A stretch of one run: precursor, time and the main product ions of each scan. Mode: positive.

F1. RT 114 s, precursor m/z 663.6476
# mass/charge abundance
495.2032 17
496.2168 5
497.1856 6
536.0098 3
551.2481 50
552.2442 21
553.2993 6
607.2972 100
608.2886 38
609.1827 4
615.8937 4
617.9240 4
632.1224 3
642.1429 4

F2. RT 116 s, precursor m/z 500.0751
# mass/charge abundance
189.9281 16
233.9453 22
236.0032 13
261.0029 17
336.1707 32
337.1607 17
338.1637 63
339.0702 25
422.2734 16
436.0470 22
436.9019 17
437.0852 29
443.1588 22
453.0121 36
454.3194 15
454.7574 18
455.0890 14
455.3685 17
459.0778 13
462.1320 15
468.0171 100
468.3801 15
468.9058 33
471.1984 23
472.2345 47
472.4096 14
473.1607 36
481.0302 24

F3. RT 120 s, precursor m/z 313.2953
# mass/charge abundance
109.1474 26
111.0530 22
123.1578 64
125.0816 27
150.8085 32
155.0840 18
171.1014 44
177.2093 17
178.1470 35
199.9595 23
210.0220 29
213.0531 22
227.0843 22
234.8969 34
239.1855 37
248.9936 16
253.9929 16
265.9283 31
268.2382 18
270.1152 20
285.0529 18
287.0560 24
290.8969 15
293.2423 22
294.0628 30
295.0817 100
296.0074 44
299.2721 15

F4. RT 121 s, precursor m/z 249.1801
# mass/charge abundance
146.9522 3
189.0357 100
190.0083 10
203.1503 3
217.0192 15
217.9662 5
231.0877 27
232.1133 8

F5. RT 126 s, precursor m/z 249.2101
# mass/charge abundance
189.0049 100
189.9974 14
217.0513 18
231.0753 31
232.1468 11

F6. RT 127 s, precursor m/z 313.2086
# mass/charge abundance
109.1505 36
123.0350 33
145.1781 14
168.9907 18
171.9902 16
179.1801 21
186.1471 20
188.9594 15
189.1846 14
212.0215 15
215.1239 31
221.1777 21
228.0219 24
233.8657 66
235.8657 31
243.1498 28
253.2441 37
257.2489 48
267.1744 25
267.9315 26
274.3040 25
276.2092 16
293.9589 33
295.1484 15
295.9271 14
296.2762 100
297.0654 31
301.9593 45

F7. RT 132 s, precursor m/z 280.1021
# mass/charge abundance
120.1514 4
135.1467 6
143.0828 5
153.0629 12
154.0928 5
180.0359 100
181.0683 12
182.1198 6
204.9316 3
207.1259 6
211.0225 4
218.9760 6
220.0013 5
234.9333 7
245.1824 4
249.1601 4
252.2161 4
261.1478 6
262.0296 6
263.0757 3
264.9591 3

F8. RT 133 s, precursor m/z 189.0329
# mass/charge abundance
102.9852 20
125.0202 11
128.9612 79
135.9568 15
144.9888 14
146.8862 3
151.0215 27
163.9441 100
169.2086 79
171.0531 16
181.9289 66

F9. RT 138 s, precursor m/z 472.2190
# mass/charge abundance
224.9550 26
234.0099 33
254.0402 20
271.7220 19
310.1825 38
337.0857 19
338.1658 100
341.1159 21
409.1098 37
418.7110 28
424.7733 22
425.0463 40
426.1275 32
427.0343 26
429.9361 17
440.9906 21
443.1665 30
443.6955 17
444.1646 63
445.2235 75
449.4010 21
450.0342 17
453.0158 20
454.0673 21
454.9304 31
455.9362 27
464.2099 34
470.0563 18

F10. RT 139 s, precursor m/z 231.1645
# mass/charge abundance
135.1781 6
156.9904 6
158.0838 6
163.0529 13
171.0216 7
174.0511 4
175.0263 100
184.0205 4
185.0220 8
187.0842 8
189.9894 4
198.0464 24
199.9913 10
202.1465 8
203.1474 15
212.1287 32
213.0283 77
213.1483 28
214.0526 11
215.0844 8
218.9903 17
219.8340 11
225.0504 8

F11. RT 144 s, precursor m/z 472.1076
# mass/charge abundance
191.0818 25
233.9606 100
268.0771 33
309.8767 36
310.1190 59
333.9415 41
334.9990 33
336.1226 51
338.1366 81
394.2721 29
407.9177 20
414.1787 23
415.9151 27
425.0091 23
428.0881 24
429.2092 25
434.3895 31
441.8313 22
443.0354 73
444.1118 70
444.3949 79
445.2549 82
446.0148 28
446.7100 25
450.6781 21
452.9612 20
454.0688 36
457.1108 20

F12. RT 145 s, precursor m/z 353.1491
# mass/charge abundance
165.0131 74
166.1081 18
202.8992 14
215.0664 98
216.8901 15
246.1158 10
252.9593 10
282.0218 18
285.0129 100
286.0328 23
287.9904 12
291.8920 17
307.0882 17
308.0408 15
321.0398 36
323.9681 16
325.1289 13
326.0688 10
332.0812 19
333.8910 14
334.1165 83
335.0758 39
335.9058 29
336.0383 12
336.8368 12
339.0932 16
340.8340 12
345.8664 13

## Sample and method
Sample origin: Fungi
Instrument: amaZon X
Preparation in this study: Crude extracts of fungal strains in pure culture analysed by UPLC-ESI-MS/MS on an amaZon X ion trap.
Run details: method: UPLC-ESI-MS/MS, amaZon X; material: crude extract of pure fungal culture; setting: root endosphere isolate
Title: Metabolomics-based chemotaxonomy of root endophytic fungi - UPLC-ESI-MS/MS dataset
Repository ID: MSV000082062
